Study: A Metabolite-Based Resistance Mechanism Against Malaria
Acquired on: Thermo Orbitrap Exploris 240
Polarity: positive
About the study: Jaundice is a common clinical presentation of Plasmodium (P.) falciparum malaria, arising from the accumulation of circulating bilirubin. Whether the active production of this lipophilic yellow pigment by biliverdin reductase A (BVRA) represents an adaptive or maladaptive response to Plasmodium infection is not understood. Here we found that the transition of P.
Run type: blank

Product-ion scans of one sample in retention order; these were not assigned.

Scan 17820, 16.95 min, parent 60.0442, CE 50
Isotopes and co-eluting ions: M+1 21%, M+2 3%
strong (>30%): 60.044 43.018
weak (<5%): 42.034

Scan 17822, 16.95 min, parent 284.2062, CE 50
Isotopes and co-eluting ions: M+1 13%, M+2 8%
strong (>30%): 224.606 104.843 94.823

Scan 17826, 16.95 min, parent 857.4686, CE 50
strong (>30%): 400.992

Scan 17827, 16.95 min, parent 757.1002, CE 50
strong (>30%): 413.647 354.526 110.072 106.817 94.172 84.081

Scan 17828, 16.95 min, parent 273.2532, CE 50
strong (>30%): 227.145 75.904 61.007

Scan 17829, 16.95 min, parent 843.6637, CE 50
strong (>30%): 477.849 408.782 395.954 110.071 94.072

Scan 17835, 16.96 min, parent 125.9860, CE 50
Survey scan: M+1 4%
strong (>30%): 124.458 84.960 78.782 77.691 65.808 64.745 54.792 53.847 44.962

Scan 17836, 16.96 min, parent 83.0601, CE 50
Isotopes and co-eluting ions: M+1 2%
strong (>30%): 83.060 42.034

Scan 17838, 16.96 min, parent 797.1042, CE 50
strong (>30%): 248.054 110.072 86.097 84.081
medium (5-30%): 562.754

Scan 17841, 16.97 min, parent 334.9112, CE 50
strong (>30%): 211.557 160.609 95.061 65.305 55.783

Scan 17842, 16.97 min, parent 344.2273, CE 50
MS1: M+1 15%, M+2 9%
strong (>30%): 327.414 296.633 228.432 178.787 88.443 55.264 52.923

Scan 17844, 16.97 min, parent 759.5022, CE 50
strong (>30%): 457.670 278.436 239.694 87.193

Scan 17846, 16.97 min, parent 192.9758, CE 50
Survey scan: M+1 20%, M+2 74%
strong (>30%): 149.593 133.609 126.688 113.410 110.246 73.195 67.187 67.052 48.754

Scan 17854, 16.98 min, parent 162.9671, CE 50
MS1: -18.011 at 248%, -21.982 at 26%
strong (>30%): 124.252 89.957 50.633 48.020 47.701

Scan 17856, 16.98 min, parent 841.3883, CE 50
strong (>30%): 724.432

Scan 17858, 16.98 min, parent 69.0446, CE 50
strong (>30%): 69.045
medium (5-30%): 57.692

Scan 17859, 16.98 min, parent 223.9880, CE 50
strong (>30%): 210.903 188.301 167.573 155.975 65.486 55.926 55.274

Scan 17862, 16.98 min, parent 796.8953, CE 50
strong (>30%): 596.562 263.224 172.785 120.082 110.071 86.096 84.081

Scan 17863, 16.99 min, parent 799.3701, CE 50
strong (>30%): 489.451 192.089 156.090 110.072

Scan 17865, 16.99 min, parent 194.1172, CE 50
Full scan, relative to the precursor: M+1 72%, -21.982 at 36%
strong (>30%): 194.117 135.044
medium (5-30%): 171.999 107.049 58.065

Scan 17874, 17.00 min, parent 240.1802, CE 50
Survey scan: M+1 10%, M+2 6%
strong (>30%): 82.478 72.875 63.905 63.471 60.599 57.195

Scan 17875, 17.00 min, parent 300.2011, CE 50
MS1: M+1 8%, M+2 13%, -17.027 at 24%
strong (>30%): 134.844 125.165 91.959 91.068 82.059 81.014

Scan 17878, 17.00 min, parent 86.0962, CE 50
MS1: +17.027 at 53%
strong (>30%): 86.097 86.060

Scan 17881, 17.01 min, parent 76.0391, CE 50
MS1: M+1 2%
strong (>30%): 76.039 40.277

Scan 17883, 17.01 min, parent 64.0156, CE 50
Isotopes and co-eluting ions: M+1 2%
strong (>30%): 52.059 51.197 49.856 44.800

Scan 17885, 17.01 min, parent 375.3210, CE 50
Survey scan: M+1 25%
strong (>30%): 138.346 133.314 86.455 69.166

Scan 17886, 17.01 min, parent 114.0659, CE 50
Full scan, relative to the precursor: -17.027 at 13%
strong (>30%): 114.066 44.049
medium (5-30%): 86.061 72.081

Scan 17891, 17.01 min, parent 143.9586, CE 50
strong (>30%): 108.036 72.081 51.076 43.904

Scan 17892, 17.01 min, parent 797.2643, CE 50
strong (>30%): 495.292 110.072 84.081
medium (5-30%): 120.081 86.096

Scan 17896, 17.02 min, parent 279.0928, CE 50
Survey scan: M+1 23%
strong (>30%): 279.092 233.317 192.483 91.239 65.563 55.434 51.161

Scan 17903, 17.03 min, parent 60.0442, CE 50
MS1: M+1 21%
strong (>30%): 60.044 43.018
weak (<5%): 42.034

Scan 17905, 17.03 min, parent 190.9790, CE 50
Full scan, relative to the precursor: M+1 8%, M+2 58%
strong (>30%): 187.061 73.576

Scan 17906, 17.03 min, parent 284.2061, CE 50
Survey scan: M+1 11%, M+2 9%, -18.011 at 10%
strong (>30%): 224.895 161.001 147.035 69.939

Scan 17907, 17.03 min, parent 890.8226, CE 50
strong (>30%): 608.417

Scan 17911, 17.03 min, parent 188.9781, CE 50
strong (>30%): 145.829 134.231 47.186

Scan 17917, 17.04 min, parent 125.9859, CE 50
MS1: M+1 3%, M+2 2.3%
strong (>30%): 114.259 109.678 88.679 84.960 64.026 52.668 44.416

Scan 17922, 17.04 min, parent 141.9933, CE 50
strong (>30%): 126.098 69.070 59.940

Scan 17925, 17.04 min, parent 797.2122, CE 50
strong (>30%): 561.614 556.359 388.170 327.920 216.868 181.069 129.102 110.072 86.096 84.081

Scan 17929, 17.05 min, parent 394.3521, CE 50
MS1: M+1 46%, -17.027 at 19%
strong (>30%): 392.455 201.836 78.042 76.043

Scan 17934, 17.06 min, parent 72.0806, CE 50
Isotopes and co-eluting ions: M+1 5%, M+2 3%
strong (>30%): 72.081
medium (5-30%): 55.054

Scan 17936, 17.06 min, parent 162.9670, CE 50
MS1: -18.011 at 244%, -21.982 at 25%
strong (>30%): 85.293 72.373 71.555 42.168 41.022

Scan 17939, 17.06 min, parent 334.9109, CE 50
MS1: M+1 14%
strong (>30%): 264.391 248.016 228.430 121.957 55.338

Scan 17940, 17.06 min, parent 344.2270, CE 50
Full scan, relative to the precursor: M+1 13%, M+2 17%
strong (>30%): 297.325 220.265 118.187 89.059 75.156 54.577 51.773 50.108

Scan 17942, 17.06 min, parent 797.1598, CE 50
strong (>30%): 701.117 629.190 562.030 421.179

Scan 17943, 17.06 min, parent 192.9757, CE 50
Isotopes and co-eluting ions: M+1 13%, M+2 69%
strong (>30%): 170.496 94.380 52.377 49.722

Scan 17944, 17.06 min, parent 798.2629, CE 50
strong (>30%): 485.509 431.130 284.831 133.113

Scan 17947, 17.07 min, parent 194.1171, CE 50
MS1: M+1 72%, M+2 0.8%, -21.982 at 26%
strong (>30%): 194.118 135.044 58.065
medium (5-30%): 176.070 107.049

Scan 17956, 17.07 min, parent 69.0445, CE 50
strong (>30%): 69.045
medium (5-30%): 57.678

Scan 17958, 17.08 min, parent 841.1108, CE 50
strong (>30%): 110.071
medium (5-30%): 129.102 109.774 93.045

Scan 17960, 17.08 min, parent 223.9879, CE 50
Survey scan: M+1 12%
strong (>30%): 175.179 126.135 83.523 82.679 81.514 56.033 51.306 50.332

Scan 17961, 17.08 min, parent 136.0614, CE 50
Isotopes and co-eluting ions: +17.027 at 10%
strong (>30%): 136.061
medium (5-30%): 97.115 62.507 45.416 43.240

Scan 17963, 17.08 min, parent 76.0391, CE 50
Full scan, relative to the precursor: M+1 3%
strong (>30%): 76.039 73.995 58.590 51.595

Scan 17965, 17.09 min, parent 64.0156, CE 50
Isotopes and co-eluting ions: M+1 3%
strong (>30%): 50.368

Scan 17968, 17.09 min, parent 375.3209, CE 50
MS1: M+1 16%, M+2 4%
strong (>30%): 318.312 141.388 90.115 51.217

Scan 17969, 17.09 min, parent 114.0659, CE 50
strong (>30%): 114.066 44.049
medium (5-30%): 72.080 68.049 66.914

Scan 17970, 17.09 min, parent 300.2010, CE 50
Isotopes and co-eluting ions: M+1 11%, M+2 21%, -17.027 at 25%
strong (>30%): 279.498 266.787 187.997 70.604 69.554 59.895 54.347

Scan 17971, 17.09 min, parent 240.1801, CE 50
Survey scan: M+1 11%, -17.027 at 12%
strong (>30%): 197.682 79.337 50.659

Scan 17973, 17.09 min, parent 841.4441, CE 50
strong (>30%): 815.383

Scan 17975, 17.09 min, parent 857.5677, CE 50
strong (>30%): 322.921 194.944 129.103 113.202 90.610

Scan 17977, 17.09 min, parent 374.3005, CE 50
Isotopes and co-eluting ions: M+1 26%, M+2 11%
strong (>30%): 129.979 88.737 70.820 58.745
